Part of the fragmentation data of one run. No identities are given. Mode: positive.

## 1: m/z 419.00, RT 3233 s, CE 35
[283.25,7]
[304.25,5]
[324.09,16]
[324.97,17]
[330.03,9]
[356.24,8]
[358.90,5]
[361.07,9]
[373.09,8]
[374.05,7]
[375.00,13]
[377.02,6]
[377.95,14]
[382.31,7]
[383.09,6]
[391.04,9]
[398.18,6]
[399.07,15]
[400.32,66]
[401.07,100]
[402.97,8]
[418.91,18]

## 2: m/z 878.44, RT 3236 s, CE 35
[741.53,16]
[742.91,8]
[744.56,10]
[747.86,9]
[761.33,11]
[763.79,44]
[764.88,13]
[765.51,48]
[779.54,15]
[783.91,9]
[818.81,23]
[831.81,11]
[832.70,18]
[833.58,14]
[834.42,8]
[840.03,9]
[842.03,24]
[843.32,16]
[850.44,55]
[859.76,69]
[860.53,100]
[861.44,83]

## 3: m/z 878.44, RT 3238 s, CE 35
[551.36,12]
[664.35,13]
[691.10,9]
[741.69,13]
[744.25,9]
[747.51,11]
[761.38,15]
[763.70,24]
[765.38,63]
[779.25,11]
[818.32,12]
[819.13,12]
[831.90,25]
[832.82,8]
[833.72,23]
[841.92,23]
[843.18,13]
[850.47,71]
[858.08,28]
[859.65,76]
[860.44,100]
[861.48,76]

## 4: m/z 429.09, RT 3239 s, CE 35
[293.01,5]
[314.93,5]
[335.07,14]
[341.09,94]
[357.27,7]
[367.20,6]
[369.32,6]
[371.08,5]
[372.95,7]
[374.84,8]
[384.48,11]
[385.14,14]
[385.96,6]
[387.71,17]
[391.12,5]
[392.17,6]
[393.03,18]
[409.03,19]
[410.37,57]
[411.13,100]
[412.24,7]
[428.77,14]

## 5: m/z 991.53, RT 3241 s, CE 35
[805.46,15]
[854.71,31]
[861.71,13]
[862.96,12]
[877.00,55]
[878.50,88]
[892.26,23]
[906.13,15]
[927.55,12]
[931.65,21]
[936.94,13]
[944.87,36]
[946.07,19]
[954.91,50]
[959.30,17]
[963.63,45]
[969.71,25]
[970.88,25]
[972.90,100]
[973.81,77]
[974.73,45]
[976.76,15]

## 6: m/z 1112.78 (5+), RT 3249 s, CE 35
[903.27,28]
[998.15,22]
[1009.26,22]
[1032.33,34]
[1049.69,36]
[1053.20,55]
[1058.54,22]
[1065.82,35]
[1068.43,22]
[1075.36,26]
[1091.40,26]
[1092.02,24]
[1093.94,100]
[1094.70,36]
[1138.84,26]
[1189.69,22]
[1220.88,36]
[1225.59,22]
[1273.50,33]
[1289.12,24]
[1334.69,28]
[1338.08,41]

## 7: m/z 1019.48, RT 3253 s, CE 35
[301.09,8]
[429.38,8]
[447.48,10]
[701.42,12]
[718.38,16]
[828.61,8]
[829.39,21]
[845.48,25]
[847.55,79]
[855.48,18]
[873.49,90]
[882.62,9]
[891.45,30]
[904.93,25]
[946.06,9]
[959.78,10]
[972.68,9]
[975.60,6]
[983.33,20]
[998.55,6]
[1000.98,100]
[1001.61,67]

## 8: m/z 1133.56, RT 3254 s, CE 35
[447.27,7]
[701.37,12]
[831.03,8]
[832.47,9]
[847.57,35]
[848.58,9]
[849.41,9]
[873.74,7]
[904.40,7]
[958.43,11]
[968.58,16]
[969.59,15]
[986.70,55]
[987.69,14]
[997.80,10]
[1004.50,20]
[1018.88,9]
[1096.45,9]
[1105.80,8]
[1112.82,7]
[1114.57,100]
[1115.63,64]

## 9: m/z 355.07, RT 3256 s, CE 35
[261.02,3]
[266.99,100]
[267.86,1]
[269.10,1]
[271.15,1]
[281.23,1]
[284.33,3]
[284.96,11]
[291.01,3]
[309.29,1]
[310.20,1]
[310.98,4]
[313.16,2]
[313.98,2]
[318.85,3]
[327.14,4]
[335.00,2]
[336.46,9]
[337.09,26]
[338.05,3]
[339.09,5]
[354.84,5]

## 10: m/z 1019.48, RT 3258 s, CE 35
[447.34,24]
[718.20,22]
[719.24,10]
[829.55,14]
[845.25,20]
[847.48,84]
[855.40,25]
[873.58,75]
[882.84,9]
[891.43,19]
[904.64,9]
[960.01,13]
[971.17,9]
[972.79,15]
[976.35,9]
[980.79,10]
[982.51,18]
[983.12,20]
[986.42,10]
[998.57,26]
[1000.70,83]
[1001.47,100]

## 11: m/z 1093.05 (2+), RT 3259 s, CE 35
[808.40,33]
[840.19,39]
[847.78,48]
[978.99,33]
[990.41,35]
[1006.73,37]
[1007.76,56]
[1019.55,45]
[1020.49,100]
[1056.26,72]
[1062.37,39]
[1068.28,40]
[1071.07,40]
[1072.57,40]
[1074.26,78]
[1075.77,53]
[1076.93,37]
[1132.90,70]
[1226.43,37]
[1243.83,33]
[1295.10,36]
[1332.56,48]

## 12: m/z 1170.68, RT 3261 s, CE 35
[803.75,38]
[840.71,48]
[860.73,72]
[891.16,84]
[901.71,57]
[908.08,40]
[917.14,59]
[934.77,53]
[988.38,63]
[1009.36,42]
[1035.06,44]
[1038.56,43]
[1056.62,63]
[1089.52,64]
[1126.41,48]
[1127.57,52]
[1128.24,83]
[1135.67,42]
[1137.91,56]
[1142.69,53]
[1153.01,100]
[1153.83,61]

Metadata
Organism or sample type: Homo sapiens
Mass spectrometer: Thermo LTQ XL
Sample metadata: material: sweat; method: gel loaded with 175ug_Peptide; fraction: gel slice 8; treatment: exercise on treadmill; chromatography: Reversed phase; Easy-Spray PepMap 50µm x 150µm, 100Å, 2µm
Data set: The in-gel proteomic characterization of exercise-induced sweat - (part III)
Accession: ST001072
